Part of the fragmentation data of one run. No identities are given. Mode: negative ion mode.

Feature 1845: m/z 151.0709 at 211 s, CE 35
Intense, over 30%: 86.051 / 88.067 / 106.077 / 151.070 | Moderate, 5 to 30%: 109.040 | Faint, up to 5%: 81.045 / 82.030 / 88.988 / 107.050 / 133.060

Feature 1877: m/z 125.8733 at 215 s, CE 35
Intense, over 30%: 125.873 | Moderate, 5 to 30%: 121.951

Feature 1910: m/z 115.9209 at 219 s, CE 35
Intense, over 30%: 99.925 / 115.920 | Moderate, 5 to 30%: 74.024 / 89.014 | Faint, up to 5%: 58.029 / 72.045 / 98.024

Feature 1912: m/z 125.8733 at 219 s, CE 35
Intense, over 30%: 125.035 / 125.873 / 126.019 / 126.030

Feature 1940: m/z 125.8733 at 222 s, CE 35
Intense, over 30%: 125.873 | Moderate, 5 to 30%: 64.014 / 64.019 / 104.943

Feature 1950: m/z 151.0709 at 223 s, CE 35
Intense, over 30%: 86.051 / 88.067 / 106.077 / 151.070 | Moderate, 5 to 30%: 109.040 | Faint, up to 5%: 59.066 / 72.050 / 72.054 / 82.030 / 107.050

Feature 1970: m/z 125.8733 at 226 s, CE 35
Intense, over 30%: 125.873 / 126.030 | Moderate, 5 to 30%: 125.035 / 126.019

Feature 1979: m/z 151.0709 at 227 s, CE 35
Intense, over 30%: 86.051 / 88.067 / 106.077 / 151.070 | Faint, up to 5%: 82.030 / 88.988 / 107.050 / 109.040 / 123.045 / 123.056

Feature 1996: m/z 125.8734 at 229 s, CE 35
Intense, over 30%: 125.873 | Moderate, 5 to 30%: 64.019 / 67.943

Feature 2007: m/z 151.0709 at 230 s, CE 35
Intense, over 30%: 86.051 / 88.067 / 106.077 / 151.070 | Moderate, 5 to 30%: 82.029 | Faint, up to 5%: 81.045 / 107.050 / 109.040 / 129.171 / 133.060

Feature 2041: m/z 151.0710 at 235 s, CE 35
Intense, over 30%: 86.051 / 88.067 / 106.077 / 151.070 | Faint, up to 5%: 62.899 / 82.030 / 107.050 / 109.041 / 123.056 / 145.077

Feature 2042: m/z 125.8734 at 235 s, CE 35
Intense, over 30%: 125.873 | Moderate, 5 to 30%: 62.950 / 64.019

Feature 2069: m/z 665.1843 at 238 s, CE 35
Intense, over 30%: 96.969 / 346.055 / 665.181 | Moderate, 5 to 30%: 134.047 / 158.925 / 176.935 / 272.956 / 318.119 / 408.010 / 468.032

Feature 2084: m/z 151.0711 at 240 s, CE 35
Intense, over 30%: 88.067 / 106.077 / 151.070 | Moderate, 5 to 30%: 86.051 / 107.050 | Faint, up to 5%: 82.030 / 88.988 / 109.040 / 123.056 / 133.060

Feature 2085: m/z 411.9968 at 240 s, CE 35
Intense, over 30%: 135.031 / 190.966 / 267.073 / 323.008 / 366.998 | Moderate, 5 to 30%: 136.034 / 186.970 / 206.960 / 234.956 / 260.971

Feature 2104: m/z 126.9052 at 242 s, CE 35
Intense, over 30%: 126.905 | Moderate, 5 to 30%: 80.917 | Faint, up to 5%: 55.019 / 83.050

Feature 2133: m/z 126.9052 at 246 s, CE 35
Intense, over 30%: 126.904 | Faint, up to 5%: 55.019 / 72.951 / 80.917 / 83.050

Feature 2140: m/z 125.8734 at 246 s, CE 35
Intense, over 30%: 125.873 | Moderate, 5 to 30%: 55.018 / 76.969 / 82.030

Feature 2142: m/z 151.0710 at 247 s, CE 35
Intense, over 30%: 86.051 / 88.067 / 106.077 / 151.070 | Faint, up to 5%: 82.029 / 107.050 / 109.040 / 123.056 / 126.017 / 133.060

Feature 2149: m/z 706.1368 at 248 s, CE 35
Intense, over 30%: 96.970 / 346.058 / 359.075 / 706.140 | Moderate, 5 to 30%: 134.048 / 158.926 / 176.937 / 261.098 / 272.959 / 408.015

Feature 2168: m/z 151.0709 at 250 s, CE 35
Intense, over 30%: 86.051 / 88.067 / 106.077 / 151.070 | Faint, up to 5%: 107.050 / 123.056 / 133.060

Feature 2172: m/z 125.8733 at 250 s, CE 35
Intense, over 30%: 54.035 / 63.965 / 72.903 / 84.976 / 113.154 / 125.873

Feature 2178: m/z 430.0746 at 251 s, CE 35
Intense, over 30%: 126.936 / 220.001 / 266.007 | Moderate, 5 to 30%: 82.946 / 127.944 / 173.996 / 176.012 / 217.986 / 222.017 / 238.012

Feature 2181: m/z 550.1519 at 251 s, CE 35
Intense, over 30%: 386.083 | Moderate, 5 to 30%: 126.936 / 220.001 | Faint, up to 5%: 82.946 / 238.012 / 254.007 / 325.067 / 340.078 / 369.057 / 384.068

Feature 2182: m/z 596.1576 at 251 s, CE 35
Intense, over 30%: 266.007 / 386.083 | Moderate, 5 to 30%: 126.936 / 220.001 / 222.017 / 238.012 / 384.068 | Faint, up to 5%: 82.946 / 176.012 / 217.986

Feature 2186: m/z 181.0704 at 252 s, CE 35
Intense, over 30%: 108.053 / 120.053 / 137.080 / 181.070 | Moderate, 5 to 30%: 107.045 / 164.043 | Faint, up to 5%: 72.009 / 92.920 / 135.064 / 163.059

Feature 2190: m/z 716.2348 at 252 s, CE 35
Intense, over 30%: 386.087 / 387.090 | Moderate, 5 to 30%: 126.937 / 220.003 | Faint, up to 5%: 143.940 / 176.013 / 254.010 / 326.073 / 385.074 / 387.060

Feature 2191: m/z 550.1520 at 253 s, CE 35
Intense, over 30%: 386.083 / 387.086 | Moderate, 5 to 30%: 126.936 / 165.074 / 220.001 / 221.008 / 292.010 / 310.020 / 385.073 / 403.086

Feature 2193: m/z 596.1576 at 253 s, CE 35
Intense, over 30%: 266.007 / 386.084 / 387.086 | Moderate, 5 to 30%: 82.946 / 126.936 / 220.001 / 221.004 / 222.017 / 238.012 / 267.009

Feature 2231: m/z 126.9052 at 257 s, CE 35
Intense, over 30%: 126.905 | Faint, up to 5%: 58.030 / 83.050 / 112.031 / 118.868

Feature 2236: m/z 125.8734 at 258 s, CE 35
Intense, over 30%: 125.873 | Moderate, 5 to 30%: 55.032 / 70.887

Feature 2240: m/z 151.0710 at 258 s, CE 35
Intense, over 30%: 86.051 / 88.067 / 106.077 / 151.070 | Faint, up to 5%: 82.030 / 107.050 / 109.040 / 123.045 / 130.994 / 133.060

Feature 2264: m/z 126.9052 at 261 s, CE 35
Intense, over 30%: 126.905 | Faint, up to 5%: 55.019 / 83.050 / 85.027 / 112.016

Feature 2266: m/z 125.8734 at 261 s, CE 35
Intense, over 30%: 55.019 / 65.998 / 125.873 | Moderate, 5 to 30%: 64.019 / 68.067 / 82.029 / 95.025 / 112.124

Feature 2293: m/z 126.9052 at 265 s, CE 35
Intense, over 30%: 126.905 | Faint, up to 5%: 51.963 / 81.073 / 83.050 / 86.025

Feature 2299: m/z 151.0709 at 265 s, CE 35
Intense, over 30%: 86.051 / 88.067 / 106.077 / 151.070 | Faint, up to 5%: 82.030 / 107.050 / 109.040 / 123.056

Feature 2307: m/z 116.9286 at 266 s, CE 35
Intense, over 30%: 99.925 / 116.928 | Moderate, 5 to 30%: 73.029 | Faint, up to 5%: 59.013

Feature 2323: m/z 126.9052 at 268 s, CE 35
Intense, over 30%: 126.904 | Faint, up to 5%: 55.019 / 60.045 / 83.050 / 86.024

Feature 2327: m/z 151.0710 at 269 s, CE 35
Intense, over 30%: 86.051 / 88.067 / 106.077 / 151.070 | Faint, up to 5%: 133.060

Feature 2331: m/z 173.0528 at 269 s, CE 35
Intense, over 30%: 146.070 / 173.052 | Moderate, 5 to 30%: 104.062 / 106.077 | Faint, up to 5%: 59.014 / 87.009 / 111.081 / 144.054

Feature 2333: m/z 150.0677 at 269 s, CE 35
Intense, over 30%: 85.048 / 87.063 / 105.074 / 150.067 | Moderate, 5 to 30%: 86.051 / 88.067 / 106.077 | Faint, up to 5%: 132.057

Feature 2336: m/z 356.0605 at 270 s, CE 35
Intense, over 30%: 203.982 / 205.997 / 280.020 / 356.060 | Moderate, 5 to 30%: 158.989 / 161.004 / 207.005 / 223.000 / 235.028 | Faint, up to 5%: 89.941

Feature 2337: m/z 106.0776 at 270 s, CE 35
Intense, over 30%: 106.077 | Faint, up to 5%: 65.014 / 86.051 / 88.067

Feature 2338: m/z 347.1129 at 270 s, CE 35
Intense, over 30%: 151.070 / 173.052 | Moderate, 5 to 30%: 88.067 / 106.077 / 146.070 / 347.113 | Faint, up to 5%: 191.051 / 327.108

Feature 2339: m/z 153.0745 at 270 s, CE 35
Intense, over 30%: 86.051 / 88.067 / 90.071 / 106.077 / 108.082 / 153.075 | Faint, up to 5%: 104.995 / 135.064

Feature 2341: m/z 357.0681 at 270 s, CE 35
Intense, over 30%: 267.081 / 357.067 | Moderate, 5 to 30%: 104.062 / 106.077 / 178.007 / 196.018 / 223.000 / 265.065 / 312.074 / 339.057

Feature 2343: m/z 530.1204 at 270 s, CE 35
Intense, over 30%: 356.059 | Moderate, 5 to 30%: 151.070 / 205.997 / 280.020 / 530.117 | Faint, up to 5%: 203.981 / 223.000 / 235.027

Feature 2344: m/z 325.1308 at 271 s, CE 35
Intense, over 30%: 173.052 | Moderate, 5 to 30%: 88.067 / 106.077 / 146.069 / 151.070 | Faint, up to 5%: 307.107

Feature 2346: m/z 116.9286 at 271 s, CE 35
Intense, over 30%: 99.925 / 116.928 | Moderate, 5 to 30%: 73.029

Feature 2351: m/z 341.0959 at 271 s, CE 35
Intense, over 30%: 207.027 / 278.091 / 323.084 / 341.094 | Moderate, 5 to 30%: 88.067 / 106.077 / 151.070 / 178.029 / 189.026 / 249.093

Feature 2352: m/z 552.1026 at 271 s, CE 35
Intense, over 30%: 205.997 / 356.059 / 552.100 | Moderate, 5 to 30%: 203.981 / 223.000 / 280.020 / 378.046 / 379.049 | Faint, up to 5%: 173.052 / 419.041

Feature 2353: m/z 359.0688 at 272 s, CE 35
Intense, over 30%: 161.997 / 359.068 | Moderate, 5 to 30%: 117.004 / 131.959 / 163.005 / 190.003 / 206.990 / 207.998 / 209.005 / 312.059

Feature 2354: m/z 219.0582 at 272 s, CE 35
Intense, over 30%: 151.071 / 173.052 | Moderate, 5 to 30%: 88.067 / 106.077 / 146.070 / 191.050 | Faint, up to 5%: 86.051 / 104.062

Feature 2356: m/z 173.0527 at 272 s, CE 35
Intense, over 30%: 146.070 / 173.052 | Moderate, 5 to 30%: 104.062 / 106.077 | Faint, up to 5%: 104.996 / 111.081 / 126.905 / 128.878 / 144.054 / 154.947

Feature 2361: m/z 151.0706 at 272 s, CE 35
Intense, over 30%: 86.051 / 88.067 / 106.077 / 151.070 | Faint, up to 5%: 133.060

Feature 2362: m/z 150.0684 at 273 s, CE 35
Intense, over 30%: 85.048 / 87.063 / 105.074 / 150.067 | Moderate, 5 to 30%: 86.051 / 88.067 / 106.077 | Faint, up to 5%: 132.056

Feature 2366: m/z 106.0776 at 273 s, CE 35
Intense, over 30%: 106.077 | Faint, up to 5%: 65.014 / 86.051 / 87.120 / 88.067

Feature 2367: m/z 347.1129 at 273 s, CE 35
Intense, over 30%: 151.070 / 173.052 | Moderate, 5 to 30%: 88.067 / 106.077 / 146.070 / 347.111 | Faint, up to 5%: 191.050

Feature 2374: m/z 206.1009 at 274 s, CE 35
Intense, over 30%: 92.058 / 96.033 / 188.091 / 206.101 | Moderate, 5 to 30%: 125.873 / 148.048 / 160.842 | Faint, up to 5%: 57.045 / 95.025 / 165.075

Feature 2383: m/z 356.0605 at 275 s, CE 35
Intense, over 30%: 203.981 / 205.997 / 280.020 / 356.059 | Moderate, 5 to 30%: 77.999 / 158.988 / 191.159 / 224.861 / 235.027 / 268.850

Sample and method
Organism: Homo sapiens
Mass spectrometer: Thermo Orbitrap Fusion Lumos Tribrid
Material: pre-infusion CD19 CAR-T cells
Clinical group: leukemia
Method: reversed-phase negative mode
Run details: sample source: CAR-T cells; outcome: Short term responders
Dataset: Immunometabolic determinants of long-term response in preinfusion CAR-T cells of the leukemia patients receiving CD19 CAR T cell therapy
